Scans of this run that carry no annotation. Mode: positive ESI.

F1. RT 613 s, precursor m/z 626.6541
strong (>30%): 623.032 624.033
medium (5-30%): 478.996 541.006 542.009 625.036
weak (<5%): 393.967 540.002 559.015 622.029

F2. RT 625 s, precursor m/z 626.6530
strong (>30%): 623.032 624.033
medium (5-30%): 478.992 541.011 625.036
weak (<5%): 394.975 540.005 542.008 559.016 622.034

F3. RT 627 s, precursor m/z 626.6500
strong (>30%): 623.033 624.035
medium (5-30%): 478.988 541.006 622.033 625.039
weak (<5%): 332.960 540.010 542.012 559.028

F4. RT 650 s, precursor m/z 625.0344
strong (>30%): 622.029
medium (5-30%): 540.006 623.032
weak (<5%): 393.971 415.973 455.987 475.993 477.989 541.009 558.017

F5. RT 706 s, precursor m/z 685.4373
strong (>30%): 685.436
weak (<5%): 665.465

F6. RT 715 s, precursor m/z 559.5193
strong (>30%): 559.517
weak (<5%): 557.436

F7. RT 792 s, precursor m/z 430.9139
strong (>30%): 165.090
medium (5-30%): 149.095 163.111 166.096 175.111 177.091 191.107 205.122 219.135 429.369

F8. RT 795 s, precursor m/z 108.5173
strong (>30%): 57.937 72.937 88.006 90.946 96.008 97.010 99.947 106.013
medium (5-30%): 101.948

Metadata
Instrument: maXis
Sample: run type: blank; method: C18 RP-UHPLC, positive mode, maXis Impact
Study: GFOP - Food - Plate15 grain
